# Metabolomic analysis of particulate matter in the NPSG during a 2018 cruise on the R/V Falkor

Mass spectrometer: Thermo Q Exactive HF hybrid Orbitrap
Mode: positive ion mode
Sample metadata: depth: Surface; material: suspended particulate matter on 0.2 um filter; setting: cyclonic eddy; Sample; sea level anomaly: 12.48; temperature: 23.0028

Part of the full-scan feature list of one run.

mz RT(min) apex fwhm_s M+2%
148.074 9.90 1.4e5 12 -
362.217 9.90 1.3e5 209 -
380.228 9.90 1.3e5 204 -
264.144 9.90 1.1e5 195 -
217.107 9.90 1.0e5 212 -
169.058 9.90 9.4e4 10 -
95.050 9.90 9.4e4 8 -
376.233 9.90 9.3e4 227 -
149.096 9.90 8.9e4 281 -
151.075 9.90 8.4e4 212 -
241.107 9.90 8.4e4 68 -
306.155 9.90 7.2e4 91 -
320.170 9.90 7.0e4 132 -
346.223 9.90 6.6e4 90 -
160.097 9.90 6.5e4 98 -
332.207 9.90 6.5e4 156 -
397.057 9.90 6.1e4 5 -
163.112 9.90 6.1e4 448 -
266.160 9.90 5.8e4 202 -
241.155 9.90 5.8e4 155 -
210.113 9.90 5.8e4 141 -
316.176 9.90 5.1e4 158 -
422.239 9.90 5.0e4 34 -
327.180 9.90 4.8e4 15 -
227.092 9.90 4.6e4 5 -
331.175 9.90 4.5e4 17 -
137.096 9.91 3.2e5 527 -
334.186 9.91 2.4e5 414 -
127.076 9.91 2.1e5 512 -
165.091 9.91 1.6e5 425 -
167.107 9.91 1.6e5 540 -
195.138 9.91 1.5e5 408 -
170.118 9.91 1.3e5 511 -
153.055 9.91 1.3e5 200 -
308.171 9.91 1.1e5 211 -
276.181 9.91 9.3e4 205 -
269.138 9.91 9.0e4 166 -
332.083 9.91 7.7e4 14 -
352.197 9.91 7.7e4 104 -
232.118 9.91 6.7e4 77 -
209.039 9.91 6.6e4 11 -
147.984 9.91 6.0e4 13 -
269.175 9.91 6.0e4 365 -
318.155 9.91 5.2e4 5 -
118.123 9.91 5.0e4 45 -
112.040 9.91 4.9e4 15 -
207.138 9.91 4.4e4 7 -
143.055 9.91 4.0e4 6 -
107.050 9.91 3.6e4 7 -
111.044 9.93 1.4e5 517 -
191.107 9.93 4.1e4 79 -
175.112 9.93 3.8e4 34 -
96.958 9.93 3.8e4 21 -
251.164 9.93 3.7e4 21 -
228.123 9.94 6.7e4 111 -
93.041 9.94 4.6e4 50 -
282.119 9.96 2.6e5 13 -
133.061 9.96 1.8e5 10 -
136.105 9.96 5.7e4 75 -
228.131 9.96 4.2e4 20 -
125.045 9.97 1.8e5 203 -
125.020 9.97 6.0e4 118 -
255.159 9.99 8.9e4 363 -
95.050 9.99 7.9e4 5 -
156.102 9.99 6.9e4 145 -
137.060 9.99 6.1e4 316 -
246.134 9.99 6.0e4 213 -
294.191 9.99 5.9e4 199 -
111.040 9.99 4.8e4 11 -
236.953 9.99 4.7e4 38 -
223.064 9.99 4.6e4 11 -
113.060 10.00 2.5e5 545 -
204.123 10.00 2.5e5 36 -
318.191 10.00 1.9e5 410 -
306.191 10.00 1.4e5 207 -
93.070 10.00 1.3e5 538 -
378.212 10.00 1.2e5 144 -
151.112 10.00 1.0e5 527 -
283.154 10.00 9.8e4 92 -
288.181 10.00 9.4e4 377 -
350.181 10.00 6.3e4 137 -
368.228 10.00 6.2e4 91 -
172.097 10.00 5.8e4 155 -
103.051 10.00 5.2e4 9 -
325.202 10.00 5.1e4 7 -
179.997 10.00 5.0e4 31 -
335.189 10.00 4.5e4 29 -
346.186 10.00 4.5e4 15 -
87.056 10.00 4.2e4 34 -
143.011 10.00 4.0e4 19 -
108.081 10.00 3.8e4 26 -
274.129 10.00 3.8e4 10 -
450.270 10.00 3.8e4 12 -
336.202 10.02 2.4e5 206 -
278.160 10.02 2.0e5 211 -
292.176 10.02 1.5e5 207 -
212.128 10.02 1.0e5 168 -
364.197 10.02 6.6e4 213 -
436.254 10.02 6.2e4 61 -
382.244 10.02 6.0e4 126 -
299.149 10.02 5.6e4 338 -
226.108 10.02 4.3e4 11 -
71.050 10.02 4.1e4 6 -
157.029 10.02 3.6e4 13 -
262.165 10.03 1.5e5 212 -
364.233 10.03 9.6e4 153 -
376.142 10.03 9.3e4 11 -
165.064 10.03 7.8e4 132 -
145.050 10.03 6.8e4 25 -
127.039 10.03 6.8e4 19 -
273.133 10.03 6.5e4 195 -
290.196 10.03 6.3e4 208 -
225.207 10.03 6.1e4 210 -
89.042 10.03 6.0e4 12 -
97.029 10.03 5.8e4 15 -
185.154 10.03 5.2e4 197 -
134.081 10.03 5.2e4 16 -
360.202 10.03 4.9e4 161 -
214.144 10.03 4.7e4 100 -
227.212 10.03 4.2e4 35 -
187.144 10.03 4.2e4 20 -
365.106 10.05 2.6e5 11 -
88.076 10.05 2.5e5 215 -
171.065 10.05 1.5e5 76 -
377.133 10.05 1.3e5 15 -
371.187 10.05 1.3e5 12 -
337.153 10.05 7.2e4 10 -
365.093 10.05 7.2e4 12 -
151.070 10.05 7.0e4 12 -
366.213 10.05 6.4e4 111 -
102.046 10.05 5.8e4 14 -
72.045 10.05 4.3e4 8 -
97.040 10.05 3.7e4 5 -
318.155 10.08 3.7e4 23 -
96.089 10.08 3.7e4 5 -
227.091 10.10 4.2e4 16 -
137.133 10.10 4.0e4 12 -
168.044 10.11 1.2e5 46 -
113.096 10.11 5.2e4 207 -
112.040 10.11 4.2e4 11 -
275.149 10.11 3.8e4 25 -
216.123 10.13 1.3e5 17 -
106.087 10.13 1.0e5 177 -
230.139 10.13 8.1e4 198 -
135.117 10.13 7.5e4 278 -
219.989 10.13 6.5e4 40 -
266.106 10.13 5.4e4 7 -
374.217 10.13 5.1e4 208 -
410.239 10.13 5.0e4 35 -
337.205 10.13 4.9e4 18 -
259.118 10.13 4.5e4 14 -
136.076 10.13 4.3e4 18 -
139.087 10.13 3.8e4 19 -
128.954 10.14 2.6e5 4 -
126.103 10.14 1.0e5 6 -
186.944 10.14 9.7e4 12 -
313.164 10.14 5.4e4 95 -
173.117 10.14 4.1e4 18 -
264.181 10.14 4.0e4 39 -
172.116 10.14 3.7e4 8 -
76.076 10.16 2.3e5 4 -
102.128 10.16 4.4e4 16 -
128.082 10.16 3.9e4 8 -
143.055 10.17 4.4e4 10 -
152.082 10.17 4.3e4 24 -
272.149 10.17 4.1e4 8 -
87.045 10.19 1.7e5 14 -
304.176 10.19 1.2e5 442 -
352.233 10.19 4.5e4 20 -
179.997 10.19 4.0e4 5 -
225.123 10.19 3.8e4 18 -
242.139 10.20 5.4e4 207 -
69.034 10.20 4.0e4 10 -
96.958 10.20 3.8e4 12 -
86.061 10.22 2.6e5 19 -
302.160 10.22 5.7e4 216 -
154.123 10.22 4.6e4 66 -
161.133 10.22 3.9e4 9 -
105.074 10.23 6.0e4 25 -
357.099 10.23 4.5e4 23 -
201.123 10.23 4.5e4 8 -
228.131 10.23 4.3e4 25 -
263.106 10.23 4.3e4 5 -
406.244 10.26 5.6e4 159 -
143.011 10.26 4.1e4 8 -
313.143 10.26 3.7e4 13 -
94.546 10.28 2.3e5 18 -
320.207 10.28 1.2e5 206 -
151.123 10.28 7.3e4 150 -
143.070 10.28 6.1e4 215 -
127.112 10.28 6.0e4 211 -
280.176 10.28 5.6e4 201 -
394.244 10.28 5.5e4 125 -
287.149 10.28 5.4e4 133 -
207.102 10.28 4.5e4 22 -
251.164 10.28 4.1e4 23 -
188.128 10.29 1.4e5 587 -
131.118 10.29 1.4e5 175 -
392.228 10.29 1.1e5 210 -
259.118 10.29 5.3e4 166 -
